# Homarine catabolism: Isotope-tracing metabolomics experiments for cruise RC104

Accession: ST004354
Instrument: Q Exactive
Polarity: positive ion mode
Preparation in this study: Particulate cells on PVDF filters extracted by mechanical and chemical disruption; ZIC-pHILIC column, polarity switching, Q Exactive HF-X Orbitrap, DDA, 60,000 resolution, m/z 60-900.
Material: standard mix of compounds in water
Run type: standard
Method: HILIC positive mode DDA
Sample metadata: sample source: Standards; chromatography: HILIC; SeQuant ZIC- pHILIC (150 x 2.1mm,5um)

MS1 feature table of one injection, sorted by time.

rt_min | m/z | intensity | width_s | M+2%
4.14 | 258.2791 | 8.8e3 | 52 | -
4.14 | 256.0588 | 8.7e3 | 32 | -
4.14 | 142.0862 | 7.4e3 | 14 | -
4.16 | 176.0918 | 3.4e4 | 25 | -
4.16 | 86.0970 | 1.2e4 | 40 | -
4.16 | 215.0884 | 1.1e4 | 31 | -
4.16 | 236.0733 | 1.1e4 | 61 | -
4.16 | 296.0351 | 9.7e3 | 35 | -
4.19 | 232.3398 | 1.9e4 | 24 | -
4.19 | 159.0652 | 7.8e3 | 18 | -
4.19 | 156.1383 | 7.5e3 | 32 | -
4.21 | 250.1285 | 2.2e4 | 28 | -
4.21 | 232.3420 | 1.8e4 | 6 | -
4.21 | 139.0502 | 1.5e4 | 42 | -
4.21 | 121.0399 | 1.3e4 | 32 | -
4.21 | 83.1011 | 1.2e4 | 13 | -
4.21 | 217.1586 | 9.6e3 | 35 | -
4.24 | 222.0971 | 1.2e4 | 23 | -
4.26 | 150.0775 | 1.3e4 | 35 | -
4.26 | 143.0485 | 8.7e3 | 58 | -
4.26 | 680.4795 | 8.2e3 | 73 | -
4.31 | 231.9290 | 7.2e3 | 34 | -
4.31 | 93.0219 | 7.0e3 | 38 | -
4.31 | 87.0559 | 6.6e3 | 24 | -
4.33 | 105.0743 | 3.6e4 | 103 | -
4.33 | 104.1074 | 7.6e3 | 42 | -
4.33 | 213.1466 | 6.9e3 | 17 | -
4.33 | 158.0812 | 6.5e3 | 17 | -
4.35 | 246.2429 | 7.7e3 | 13 | -
4.38 | 422.2018 | 7.0e3 | 25 | -
4.40 | 228.2322 | 8.9e3 | 51 | -
4.40 | 385.3616 | 8.6e3 | 43 | -
4.40 | 242.1579 | 7.3e3 | 45 | -
4.43 | 220.1697 | 1.1e4 | 17 | -
4.43 | 170.1288 | 7.8e3 | 40 | -
4.43 | 232.9632 | 7.6e3 | 26 | -
4.48 | 112.0760 | 9.3e3 | 50 | -
4.48 | 190.0499 | 8.4e3 | 20 | -
4.50 | 231.2511 | 7.1e3 | 9 | -
4.50 | 190.0226 | 6.9e3 | 23 | -
4.52 | 182.1176 | 2.6e4 | 60 | -
4.55 | 213.0945 | 9.8e3 | 16 | -
4.55 | 232.0883 | 9.3e3 | 29 | -
4.57 | 125.0711 | 9.6e3 | 26 | -
4.57 | 86.0323 | 6.9e3 | 8 | -
4.59 | 420.3317 | 9.0e3 | 21 | -
4.59 | 203.1066 | 6.5e3 | 7 | -
4.61 | 241.0681 | 1.5e4 | 22 | -
4.61 | 240.0339 | 7.7e3 | 13 | -
4.61 | 159.0277 | 7.3e3 | 17 | -
4.64 | 126.0915 | 2.8e4 | 38 | -
4.64 | 162.9070 | 1.4e4 | 53 | -
4.64 | 112.0509 | 1.1e4 | 15 | -
4.66 | 196.1333 | 7.9e3 | 35 | -
4.66 | 163.9332 | 6.8e3 | 24 | -
4.68 | 217.1547 | 1.4e4 | 27 | -
4.68 | 132.1020 | 1.1e4 | 69 | -
4.68 | 126.0663 | 7.1e3 | 20 | -
4.68 | 225.0294 | 6.6e3 | 37 | -
4.71 | 112.0621 | 1.4e4 | 17 | -
4.71 | 83.0211 | 1.4e4 | 36 | -
4.71 | 106.9719 | 1.1e4 | 32 | -
4.71 | 215.0888 | 9.6e3 | 23 | -
4.71 | 98.0605 | 7.0e3 | 37 | -
4.71 | 371.3630 | 6.7e3 | 38 | -
4.73 | 144.1383 | 8.9e3 | 52 | -
4.73 | 115.0756 | 7.8e3 | 10 | -
4.73 | 125.0904 | 6.9e3 | 17 | -
4.73 | 222.1125 | 6.8e3 | 21 | -
4.75 | 233.0713 | 2.7e4 | 30 | -
4.75 | 334.3101 | 9.4e3 | 11 | -
4.75 | 213.1387 | 9.1e3 | 14 | -
4.75 | 278.2025 | 8.4e3 | 8 | -
4.75 | 115.0869 | 8.1e3 | 25 | -
4.75 | 240.1707 | 8.0e3 | 16 | -
4.78 | 95.0443 | 1.4e4 | 62 | -
4.78 | 138.0429 | 9.9e3 | 24 | -
4.78 | 247.1652 | 9.3e3 | 31 | -
4.78 | 216.0663 | 8.6e3 | 15 | -
4.78 | 234.9175 | 8.5e3 | 52 | -
4.78 | 87.0558 | 8.4e3 | 10 | -
4.78 | 232.2186 | 7.8e3 | 46 | -
4.78 | 148.0345 | 7.5e3 | 35 | -
4.78 | 166.0863 | 7.0e3 | 14 | -
4.80 | 232.0883 | 1.5e4 | 35 | -
4.80 | 158.1540 | 1.2e4 | 16 | -
4.80 | 225.1961 | 8.1e3 | 58 | -
4.80 | 399.3579 | 7.1e3 | 17 | -
4.80 | 341.0365 | 6.8e3 | 35 | -
4.83 | 233.0719 | 3.1e4 | 8 | -
4.83 | 102.1281 | 1.1e4 | 29 | -
4.83 | 400.2440 | 9.0e3 | 52 | -
4.83 | 213.0945 | 7.4e3 | 13 | -
4.85 | 367.2156 | 1.0e4 | 25 | -
4.85 | 215.0888 | 1.0e4 | 8 | -
4.85 | 147.9836 | 9.3e3 | 35 | -
4.85 | 79.0423 | 7.7e3 | 7 | -
4.85 | 89.0351 | 7.6e3 | 31 | -
4.85 | 184.1808 | 7.5e3 | 44 | -
4.85 | 89.0602 | 7.0e3 | 52 | -
4.85 | 163.0328 | 6.7e3 | 53 | -
4.87 | 111.0394 | 2.4e4 | 8 | -
4.87 | 156.1020 | 7.2e3 | 22 | -
4.87 | 181.1699 | 6.9e3 | 30 | -
4.89 | 232.2193 | 1.8e4 | 18 | -
4.89 | 60.0581 | 1.8e4 | 11 | -
4.89 | 165.1387 | 1.1e4 | 46 | -
4.89 | 174.1852 | 6.9e3 | 16 | -
4.92 | 94.5472 | 1.4e4 | 14 | -
4.92 | 278.2113 | 9.7e3 | 52 | -
4.92 | 89.0715 | 8.6e3 | 76 | -
4.92 | 202.9215 | 7.0e3 | 24 | -
4.92 | 268.1540 | 6.7e3 | 9 | -
4.94 | 215.0890 | 1.4e4 | 8 | -
4.94 | 275.1171 | 1.1e4 | 17 | -
4.94 | 232.9632 | 7.7e3 | 17 | -
4.94 | 196.0806 | 7.4e3 | 12 | -
4.96 | 141.1386 | 8.9e3 | 79 | -
4.98 | 194.1175 | 3.4e4 | 19 | -
4.98 | 165.0677 | 2.7e4 | 71 | -
4.98 | 708.5112 | 1.3e4 | 115 | -
4.98 | 399.3942 | 1.3e4 | 23 | -
4.98 | 355.3680 | 1.3e4 | 82 | -
4.98 | 256.0589 | 1.2e4 | 15 | -
4.98 | 88.0221 | 9.7e3 | 39 | -
4.98 | 228.2072 | 9.4e3 | 15 | -
4.98 | 316.2845 | 8.6e3 | 55 | -
4.98 | 211.1694 | 8.0e3 | 14 | -
5.01 | 136.0905 | 2.9e4 | 11 | -
5.01 | 136.0317 | 1.9e4 | 9 | -
5.01 | 277.9219 | 1.6e4 | 25 | -
5.01 | 371.3266 | 1.5e4 | 38 | -
5.01 | 137.9838 | 1.2e4 | 29 | -
5.01 | 158.0964 | 1.1e4 | 12 | -
5.01 | 158.9861 | 1.1e4 | 39 | -
5.03 | 232.3396 | 3.2e4 | 20 | -
5.03 | 136.2092 | 1.7e4 | 21 | -
5.03 | 392.2871 | 1.0e4 | 15 | -
5.03 | 247.8845 | 9.7e3 | 28 | -
5.05 | 493.3269 | 1.3e4 | 23 | -
5.05 | 215.0882 | 1.1e4 | 15 | -
5.05 | 121.0888 | 1.1e4 | 26 | -
5.05 | 136.0374 | 9.3e3 | 13 | -
5.05 | 338.1806 | 7.4e3 | 9 | -
5.05 | 123.0935 | 6.8e3 | 32 | -
5.07 | 192.9445 | 2.1e4 | 84 | -
5.07 | 232.0895 | 1.6e4 | 23 | -
5.07 | 521.3584 | 1.2e4 | 76 | -
5.07 | 396.3946 | 1.0e4 | 25 | -
5.10 | 147.9593 | 2.2e4 | 76 | -
5.10 | 123.9409 | 2.0e4 | 111 | -
5.10 | 135.9494 | 1.8e4 | 12 | -
5.10 | 136.0809 | 1.8e4 | 24 | -
5.10 | 184.8889 | 1.4e4 | 28 | -
5.10 | 268.1038 | 1.3e4 | 37 | -
5.10 | 142.1225 | 1.3e4 | 11 | -
5.10 | 136.1744 | 1.3e4 | 27 | -
5.10 | 129.1023 | 1.2e4 | 18 | -
5.10 | 109.1015 | 1.1e4 | 62 | -
5.10 | 112.0998 | 9.8e3 | 11 | -
5.10 | 420.3318 | 8.2e3 | 11 | -
5.10 | 404.0320 | 8.2e3 | 76 | -
5.12 | 177.0883 | 3.5e4 | 23 | -
5.12 | 109.0512 | 3.2e4 | 24 | -
5.12 | 473.3962 | 2.0e4 | 27 | -
5.12 | 271.1162 | 1.9e4 | 21 | -
5.12 | 209.0520 | 1.6e4 | 47 | -
5.12 | 358.2335 | 1.3e4 | 37 | -
5.12 | 399.3579 | 1.0e4 | 15 | -
5.12 | 229.1912 | 9.8e3 | 11 | -
5.14 | 94.0405 | 2.3e4 | 16 | -
5.14 | 315.3005 | 2.1e4 | 27 | -
5.14 | 174.1125 | 1.4e4 | 54 | -
5.14 | 278.2024 | 1.3e4 | 16 | -
5.14 | 195.1229 | 1.3e4 | 19 | -
5.14 | 143.0394 | 1.2e4 | 19 | -
5.14 | 226.2106 | 8.4e3 | 11 | -
5.16 | 84.0579 | 3.2e4 | 14 | -
5.16 | 60.0582 | 2.1e4 | 35 | -
5.16 | 374.1933 | 1.8e4 | 23 | -
5.16 | 217.1585 | 1.1e4 | 18 | -
5.16 | 164.9815 | 1.1e4 | 9 | -
5.16 | 96.0642 | 8.1e3 | 35 | -
5.16 | 67.0298 | 7.5e3 | 23 | -
5.18 | 240.1705 | 8.9e3 | 8 | -
5.21 | 135.9139 | 2.9e4 | 18 | -
5.21 | 134.0965 | 1.5e4 | 83 | -
5.21 | 136.0861 | 1.2e4 | 16 | -
5.23 | 279.1590 | 2.0e4 | 52 | -
5.23 | 216.0954 | 1.8e4 | 25 | -
5.23 | 400.8872 | 1.5e4 | 46 | -
5.23 | 168.9460 | 1.4e4 | 29 | -
5.23 | 94.5472 | 1.3e4 | 30 | -
5.23 | 304.2480 | 9.0e3 | 8 | -
5.23 | 117.0660 | 7.4e3 | 10 | -
5.25 | 78.9563 | 2.4e4 | 117 | -
5.25 | 135.0540 | 1.9e4 | 24 | -
5.25 | 183.1604 | 1.4e4 | 9 | -
5.25 | 232.3419 | 1.3e4 | 12 | -
5.25 | 93.0344 | 1.3e4 | 11 | -
5.25 | 240.2322 | 8.7e3 | 13 | -
5.28 | 231.9677 | 3.1e4 | 9 | -
5.28 | 94.5459 | 1.9e4 | 27 | -
5.28 | 83.1007 | 1.6e4 | 24 | -
5.28 | 83.0210 | 1.6e4 | 13 | -
5.28 | 117.1025 | 1.5e4 | 11 | -
5.28 | 131.0428 | 1.4e4 | 121 | -
5.28 | 72.0451 | 9.9e3 | 27 | -
5.30 | 312.1123 | 2.2e4 | 24 | -
5.30 | 215.0889 | 1.8e4 | 18 | -
5.30 | 332.1853 | 1.6e4 | 25 | -
5.30 | 111.0394 | 1.0e4 | 17 | -
5.30 | 229.0683 | 8.2e3 | 13 | -
5.32 | 312.2295 | 1.2e4 | 66 | -
5.32 | 120.0388 | 1.1e4 | 26 | -
5.32 | 166.0498 | 1.1e4 | 12 | -
5.34 | 84.0579 | 2.7e4 | 6 | -
5.34 | 313.1432 | 1.4e4 | 40 | -
5.37 | 216.0964 | 1.4e4 | 14 | -
5.37 | 233.0713 | 1.2e4 | 13 | -
5.37 | 313.1755 | 1.1e4 | 57 | -
5.37 | 367.3317 | 1.1e4 | 20 | -
5.39 | 221.0256 | 1.8e4 | 17 | -
5.39 | 340.1478 | 1.6e4 | 38 | -
5.41 | 114.0887 | 3.2e4 | 15 | -
5.41 | 112.0760 | 1.3e4 | 17 | -
5.41 | 115.0950 | 1.2e4 | 70 | -
5.41 | 143.1543 | 1.1e4 | 41 | -
5.41 | 229.1991 | 1.0e4 | 33 | -
5.41 | 176.1071 | 8.5e3 | 12 | -
5.41 | 79.0423 | 7.3e3 | 42 | -
5.43 | 114.0509 | 1.4e4 | 34 | -
5.43 | 135.1016 | 1.3e4 | 53 | -
5.43 | 250.1177 | 1.1e4 | 15 | -
5.43 | 167.1260 | 9.1e3 | 7 | -
5.45 | 114.0438 | 3.6e4 | 9 | -
5.45 | 212.0740 | 1.6e4 | 29 | -
5.45 | 235.9733 | 1.4e4 | 23 | -
5.47 | 234.1581 | 3.2e4 | 10 | -
5.47 | 155.0927 | 1.4e4 | 15 | -
5.47 | 190.0498 | 8.8e3 | 15 | -
5.50 | 215.0888 | 1.5e4 | 15 | -
5.50 | 131.0704 | 9.1e3 | 15 | -
5.50 | 101.0795 | 8.4e3 | 12 | -
5.50 | 213.1386 | 7.3e3 | 14 | -
5.52 | 325.1539 | 2.4e4 | 23 | -
5.52 | 285.9423 | 1.5e4 | 21 | -
5.52 | 327.1483 | 1.5e4 | 20 | -
5.52 | 383.9710 | 1.2e4 | 18 | -
5.55 | 114.0489 | 2.0e4 | 33 | -
5.55 | 347.1359 | 1.4e4 | 26 | -
5.55 | 113.9801 | 1.3e4 | 17 | -
5.55 | 257.2221 | 8.4e3 | 14 | -
5.55 | 399.3581 | 7.6e3 | 7 | -
5.57 | 158.1540 | 1.3e4 | 23 | -
5.57 | 159.1240 | 9.9e3 | 14 | -
5.57 | 114.1794 | 9.8e3 | 11 | -
5.57 | 475.2970 | 9.7e3 | 29 | -
5.57 | 71.0692 | 7.8e3 | 22 | -
5.57 | 217.1588 | 7.1e3 | 48 | -
5.59 | 114.0440 | 3.6e4 | 15 | -
5.59 | 202.1663 | 1.3e4 | 34 | -
5.59 | 165.1387 | 1.3e4 | 111 | -
5.59 | 176.1070 | 8.9e3 | 69 | -
5.59 | 236.0992 | 7.6e3 | 16 | -
5.59 | 149.1166 | 7.1e3 | 24 | -
5.62 | 219.0353 | 2.3e4 | 26 | -
5.62 | 451.4005 | 2.2e4 | 25 | -
5.62 | 407.2650 | 2.0e4 | 22 | -
5.62 | 114.0825 | 1.8e4 | 15 | -
5.62 | 114.0802 | 1.8e4 | 14 | -
5.62 | 114.0517 | 1.4e4 | 15 | -
5.62 | 233.1514 | 1.3e4 | 8 | -
5.62 | 256.0588 | 8.9e3 | 9 | -
5.62 | 112.0998 | 8.4e3 | 23 | -
5.64 | 213.9100 | 1.9e4 | 26 | -
5.64 | 177.0747 | 1.8e4 | 24 | -
5.64 | 114.0848 | 1.5e4 | 11 | -
5.64 | 114.1528 | 1.2e4 | 11 | -
5.64 | 493.3271 | 1.2e4 | 26 | -
5.64 | 399.3943 | 1.0e4 | 62 | -
5.64 | 220.1695 | 8.9e3 | 75 | -
5.64 | 144.1383 | 8.5e3 | 19 | -
5.64 | 358.2010 | 7.8e3 | 11 | -
5.66 | 113.9530 | 1.9e4 | 35 | -
5.66 | 280.9369 | 1.4e4 | 15 | -
5.66 | 219.0474 | 7.9e3 | 8 | -
5.68 | 216.0963 | 1.1e4 | 16 | -
5.68 | 330.2638 | 9.5e3 | 19 | -
5.68 | 157.1700 | 8.1e3 | 41 | -
5.68 | 111.0669 | 6.7e3 | 14 | -
5.70 | 188.8574 | 1.5e4 | 29 | -
5.70 | 340.3483 | 7.8e3 | 9 | -
5.73 | 278.2114 | 9.0e3 | 14 | -
5.73 | 82.0144 | 8.8e3 | 7 | -
5.73 | 114.1803 | 7.6e3 | 17 | -
5.75 | 288.2895 | 1.4e4 | 21 | -
5.75 | 93.0344 | 1.2e4 | 19 | -
5.75 | 94.0530 | 1.1e4 | 21 | -
5.77 | 195.9594 | 2.4e4 | 28 | -
5.77 | 114.0446 | 1.7e4 | 22 | -
5.77 | 125.0711 | 9.8e3 | 45 | -
5.77 | 304.2845 | 9.8e3 | 54 | -
5.77 | 126.0915 | 7.2e3 | 8 | -
5.80 | 215.0890 | 1.4e4 | 13 | -
5.80 | 114.0807 | 1.2e4 | 24 | -
5.80 | 83.0210 | 1.1e4 | 16 | -
5.80 | 83.1007 | 1.1e4 | 25 | -
5.82 | 257.8609 | 9.7e3 | 26 | -
5.82 | 385.3616 | 7.8e3 | 51 | -
5.84 | 114.1307 | 3.4e4 | 11 | -
5.84 | 212.1645 | 7.2e3 | 10 | -
5.87 | 156.1383 | 7.0e3 | 41 | -
5.89 | 179.0352 | 1.1e4 | 40 | -
5.89 | 167.1260 | 9.9e3 | 41 | -
5.89 | 216.0664 | 6.5e3 | 10 | -
5.91 | 83.0658 | 1.6e4 | 58 | -
5.91 | 314.0915 | 1.1e4 | 29 | -
5.91 | 94.5472 | 8.3e3 | 11 | -
5.91 | 126.1027 | 6.5e3 | 16 | -
5.94 | 114.3820 | 1.2e4 | 10 | -
5.94 | 82.0144 | 9.2e3 | 10 | -
5.96 | 339.1293 | 3.3e4 | 65 | -
5.98 | 107.0495 | 6.6e3 | 23 | -
6.01 | 83.0562 | 1.6e4 | 33 | -
6.01 | 610.1840 | 9.4e3 | 30 | -
6.01 | 259.1692 | 8.6e3 | 47 | -
6.01 | 213.0939 | 8.0e3 | 38 | -
6.01 | 214.0702 | 6.7e3 | 12 | -
6.06 | 111.0669 | 7.5e3 | 39 | -
6.08 | 184.8889 | 7.6e3 | 58 | -
6.13 | 170.0785 | 9.7e3 | 22 | -
6.13 | 106.9719 | 8.2e3 | 78 | -
6.13 | 427.1081 | 7.5e3 | 23 | -
6.13 | 340.1327 | 6.6e3 | 47 | -
6.16 | 168.9460 | 1.2e4 | 55 | -
6.20 | 162.9070 | 1.0e4 | 71 | -
6.23 | 126.0663 | 1.4e4 | 33 | -
6.23 | 151.0866 | 7.5e3 | 32 | -
6.23 | 171.1379 | 6.6e3 | 55 | -
6.25 | 126.0915 | 7.1e3 | 19 | -
6.28 | 192.9444 | 2.1e4 | 68 | -
6.28 | 195.1227 | 9.8e3 | 51 | -
6.30 | 144.0655 | 2.2e4 | 32 | -
6.30 | 256.0588 | 9.2e3 | 67 | -
6.30 | 186.1853 | 7.7e3 | 96 | -
6.32 | 216.0667 | 8.2e3 | 17 | -
6.32 | 232.9368 | 7.8e3 | 39 | -
6.32 | 268.1543 | 7.7e3 | 52 | -
6.35 | 298.0966 | 1.1e4 | 65 | -
6.35 | 398.3738 | 1.1e4 | 28 | -
6.37 | 101.0795 | 7.4e3 | 81 | -
6.37 | 160.9014 | 6.5e3 | 48 | -
6.39 | 165.0621 | 2.8e4 | 21 | -
6.39 | 102.0666 | 2.5e4 | 18 | -
6.39 | 216.0961 | 1.0e4 | 64 | -
6.39 | 124.0952 | 8.6e3 | 27 | -
6.39 | 142.0862 | 7.0e3 | 11 | -
6.42 | 121.0722 | 3.5e4 | 14 | -
6.42 | 218.9733 | 1.9e4 | 11 | -
6.42 | 109.1015 | 1.1e4 | 24 | -
6.42 | 151.0866 | 9.5e3 | 27 | -
6.42 | 172.1696 | 8.6e3 | 14 | -
6.42 | 73.0403 | 7.1e3 | 37 | -
6.44 | 177.0546 | 1.2e4 | 64 | -
6.44 | 208.9184 | 8.2e3 | 52 | -
6.44 | 198.1125 | 8.0e3 | 89 | -
6.46 | 404.0319 | 9.6e3 | 71 | -
6.46 | 258.2790 | 8.5e3 | 80 | -
6.49 | 352.1600 | 2.5e4 | 20 | -
6.49 | 306.1810 | 1.0e4 | 73 | -
6.49 | 151.0964 | 8.8e3 | 82 | -
6.49 | 189.0757 | 8.7e3 | 43 | -
6.49 | 247.8845 | 8.5e3 | 47 | -
6.49 | 213.0946 | 7.8e3 | 24 | -
6.49 | 96.0642 | 6.6e3 | 34 | -
6.51 | 193.0948 | 8.5e3 | 39 | -
6.51 | 228.1230 | 6.9e3 | 37 | -
6.53 | 217.3081 | 2.9e4 | 21 | -
6.53 | 218.9737 | 2.8e4 | 21 | -
6.53 | 131.0703 | 1.7e4 | 39 | -
6.53 | 217.1071 | 1.0e4 | 39 | -
6.53 | 228.2322 | 9.8e3 | 109 | -
6.53 | 181.1698 | 8.7e3 | 33 | -
6.53 | 212.1645 | 8.5e3 | 25 | -
6.53 | 202.9179 | 8.0e3 | 42 | -
6.53 | 292.2229 | 6.6e3 | 14 | -
6.56 | 83.0561 | 1.8e4 | 24 | -
6.56 | 83.0660 | 1.6e4 | 15 | -
6.56 | 131.0428 | 1.2e4 | 82 | -
6.56 | 232.9630 | 1.1e4 | 76 | -
6.56 | 212.0328 | 1.0e4 | 69 | -
6.56 | 86.0323 | 9.3e3 | 31 | -
6.56 | 115.0756 | 9.2e3 | 51 | -
6.56 | 79.0423 | 8.1e3 | 34 | -
6.56 | 210.0582 | 7.7e3 | 30 | -
6.56 | 344.2987 | 7.5e3 | 30 | -
6.56 | 110.0603 | 7.5e3 | 14 | -
6.56 | 166.9750 | 7.3e3 | 61 | -
6.58 | 214.0699 | 8.1e3 | 16 | -
